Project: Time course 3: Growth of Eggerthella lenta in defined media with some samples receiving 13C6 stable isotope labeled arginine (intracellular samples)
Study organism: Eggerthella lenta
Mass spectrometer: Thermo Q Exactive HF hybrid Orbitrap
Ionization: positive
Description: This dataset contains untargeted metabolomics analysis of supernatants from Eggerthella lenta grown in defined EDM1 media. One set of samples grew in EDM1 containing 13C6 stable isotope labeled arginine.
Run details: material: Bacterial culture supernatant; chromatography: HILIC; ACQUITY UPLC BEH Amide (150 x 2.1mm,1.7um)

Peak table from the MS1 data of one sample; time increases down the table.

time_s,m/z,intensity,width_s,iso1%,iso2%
282,99.9687,4.4e4,7,-,-
282,140.9668,6.6e4,6,-,-
282,97.9730,5.5e4,12,-,-
282,188.1649,5.0e4,5,-,-
283,118.9430,7.1e4,42,-,-
284,196.2196,6.9e4,11,-,-
284,114.9672,8.2e4,52,-,-
284,177.9800,5.6e4,13,-,-
285,77.0390,6.5e5,45,-,-
285,464.7232,8.4e4,32,-,-
285,322.2857,6.9e4,12,-,-
285,126.1109,5.0e4,18,-,-
285,194.1591,4.6e4,5,-,-
285,214.0322,2.9e5,7,-,-
285,246.2429,1.0e5,27,-,-
285,214.1244,7.0e4,7,-,-
285,234.1153,6.2e4,98,-,-
285,316.7973,6.0e4,21,-,-
286,157.1701,1.2e5,17,-,-
286,74.0943,9.7e4,9,-,-
287,139.0504,1.2e5,29,-,-
287,99.0138,8.6e4,6,-,-
287,231.0594,8.0e4,12,-,-
287,97.9650,6.1e4,6,-,-
287,208.1699,5.8e4,14,-,-
287,214.2107,4.8e4,5,-,-
287,86.0965,8.1e5,4,-,-
287,114.0664,4.3e5,6,-,-
287,141.9640,2.2e5,31,-,-
287,161.0923,8.0e4,6,-,-
288,141.9653,2.7e5,57,-,-
288,214.0292,2.2e5,5,-,-
288,141.9894,7.7e4,9,-,-
288,183.0303,6.6e4,12,-,-
288,100.5101,4.6e4,7,-,-
289,107.0493,1.2e5,3,-,-
289,137.0459,9.6e4,5,-,-
289,258.9837,8.1e4,32,-,-
289,144.9881,4.6e4,5,-,-
289,129.0659,4.3e4,9,-,-
289,138.0916,3.5e5,7,-,-
289,60.0810,2.9e5,5,-,-
289,182.1906,2.0e5,37,-,-
289,167.0931,1.9e5,6,-,-
289,144.1133,8.4e4,6,-,-
289,141.9273,8.3e4,21,-,-
289,182.9391,8.1e4,12,-,-
289,183.9845,6.6e4,5,-,-
289,169.9774,6.5e4,19,-,-
289,190.1231,6.1e4,57,-,-
289,357.8239,5.2e4,35,-,-
289,300.9941,4.9e4,5,-,-
289,194.1180,4.4e4,6,-,-
290,61.0399,4.0e5,48,-,-
290,198.1769,3.0e5,11,-,-
290,141.9521,2.4e5,6,-,-
290,111.9685,2.4e5,62,-,-
290,182.9760,2.4e5,19,-,-
290,206.0480,1.4e5,13,-,-
290,137.9877,1.0e5,49,-,-
290,60.0575,9.5e4,5,-,-
290,196.1190,6.6e4,31,-,-
290,160.1083,6.1e4,4,-,-
290,103.1312,5.7e4,39,-,-
290,213.9747,4.6e4,13,-,-
290,183.0015,5.5e4,7,-,-
291,214.0356,1.9e5,10,-,-
291,214.0672,1.8e5,6,-,-
291,215.1047,9.1e4,4,-,-
291,198.1959,8.2e4,11,-,-
291,140.9667,6.7e4,7,-,-
291,165.1138,4.7e4,49,-,-
291,143.1544,4.6e4,25,-,-
292,196.1615,2.3e5,6,-,-
292,268.1042,2.0e5,5,-,-
292,197.1678,1.1e5,9,-,-
292,99.0137,1.0e5,3,-,-
292,182.9729,8.8e4,7,-,-
292,133.0762,8.4e4,4,-,-
292,226.1925,4.4e4,5,-,-
292,243.0586,2.5e5,7,-,-
292,218.2120,2.2e5,20,-,-
292,96.9720,2.1e5,44,-,-
292,139.9989,1.4e5,49,-,-
292,405.8245,8.4e4,45,-,-
292,60.0574,7.8e4,5,-,-
292,300.2021,6.9e4,3,-,-
292,144.9890,6.4e4,8,-,-
292,97.9649,6.0e4,3,-,-
292,156.1022,5.7e4,27,-,-
292,114.9353,4.5e4,36,-,-
293,100.0394,5.3e4,15,-,-
294,125.1075,5.7e5,42,-,-
294,111.0918,2.6e5,73,-,-
294,386.9035,1.4e5,22,-,-
294,99.0138,1.1e5,6,-,-
294,95.0605,1.1e5,4,-,-
294,215.1049,1.0e5,8,-,-
294,248.1035,6.3e4,3,-,-
294,227.2197,6.1e4,17,-,-
294,631.9921,4.9e4,5,-,-
294,277.8605,4.7e4,6,-,-
294,143.9592,5.6e5,7,-,-
294,144.0810,5.5e5,4,12,-
294,245.9522,2.7e5,21,-,-
294,116.1435,1.5e5,42,-,-
294,161.1076,1.2e5,5,-,-
294,281.9997,9.8e4,23,-,-
294,196.1509,7.3e4,6,-,-
295,110.5219,8.3e4,32,-,-
295,84.0809,4.9e5,7,8,-
296,99.0918,3.2e5,5,-,-
296,60.0576,1.1e5,13,-,-
296,247.9527,8.9e4,30,-,-
296,141.9700,7.3e4,14,-,-
296,141.9901,7.1e4,18,-,-
296,505.7499,5.6e4,17,-,-
296,85.0649,4.9e4,5,-,-
296,232.1132,4.9e4,5,-,-
296,74.1081,4.9e4,28,-,-
296,213.9757,4.8e4,6,-,-
297,73.0762,2.6e5,82,-,-
297,141.9527,2.6e5,32,-,-
297,318.7925,1.8e5,51,-,-
297,97.5145,1.6e5,35,-,-
297,140.9667,6.7e4,6,-,-
297,214.2045,5.4e4,12,-,-
297,241.0637,5.0e4,3,-,-
297,101.0712,4.9e4,8,-,-
297,122.9641,4.5e4,31,-,-
297,101.1092,3.8e5,4,-,-
297,182.9768,2.2e5,28,-,-
297,101.1185,1.7e5,4,-,-
297,240.9729,1.7e5,22,-,-
297,163.9907,1.2e5,36,-,-
297,295.2747,1.1e5,3,-,-
297,214.0605,1.1e5,5,-,-
297,196.1561,1.0e5,19,-,-
297,182.1654,8.8e4,3,-,-
297,100.3942,6.7e4,3,-,-
297,182.9400,6.2e4,27,-,-
297,190.1231,5.8e4,60,-,-
297,99.8309,5.7e4,3,-,-
297,313.9290,4.8e4,13,-,-
297,110.0603,4.8e4,23,-,-
297,117.1105,4.7e4,34,-,-
298,102.1279,6.6e5,63,-,-
298,89.5068,2.9e5,40,-,-
298,214.1123,2.7e5,8,-,-
298,198.1769,2.7e5,15,-,-
298,141.9536,2.0e5,14,-,-
298,115.1231,1.9e5,61,-,-
298,182.9767,1.8e5,26,-,-
298,313.1949,1.7e5,4,29,-
298,182.9984,7.9e4,17,-,-
298,658.4072,6.1e4,4,-,-
298,178.0354,5.2e4,11,-,-
298,223.0544,5.2e4,26,-,-
298,103.0867,4.8e4,97,-,-
298,137.9986,4.7e4,5,-,-
298,142.0005,4.5e4,77,-,-
298,196.2206,6.8e4,17,-,-
298,68.9937,5.1e4,3,-,-
298,226.0120,4.4e4,11,-,-
299,214.1486,3.3e5,15,-,-
299,142.0040,1.8e5,43,-,-
299,77.9989,8.0e4,22,-,-
299,140.9667,7.7e4,3,-,-
299,183.0314,6.9e4,10,-,-
299,658.2074,6.9e4,4,-,-
299,159.1494,6.9e4,71,-,-
299,432.8228,6.3e4,12,-,-
299,91.0544,5.8e4,17,-,-
299,356.0446,4.3e4,6,-,-
300,87.0442,4.7e4,3,-,-
300,214.9774,9.0e4,23,-,-
300,136.0758,8.6e4,10,-,-
300,155.1181,7.8e4,60,-,-
300,684.8240,6.1e4,7,-,-
300,233.1220,5.6e4,20,-,-
301,143.9592,4.7e5,3,-,-
301,60.0810,1.6e5,5,-,-
301,96.9611,1.2e5,13,-,-
301,99.0138,9.6e4,4,-,-
301,109.0225,8.5e4,17,-,-
301,343.2958,7.9e4,11,-,-
301,196.1836,7.2e4,6,-,-
301,182.9702,6.3e4,3,-,-
301,237.2323,5.0e4,16,-,-
302,87.0042,9.9e4,14,-,-
302,214.0706,3.2e5,5,-,-
302,107.0680,1.8e5,4,-,-
302,80.0496,9.0e4,5,-,-
302,167.9905,6.5e4,4,-,-
302,214.1516,6.2e4,3,-,-
302,140.9667,5.1e4,7,-,-
303,90.0414,2.6e5,4,-,-
303,196.1783,1.5e5,9,-,-
303,97.0762,8.6e4,52,-,-
303,100.0394,7.3e4,11,-,-
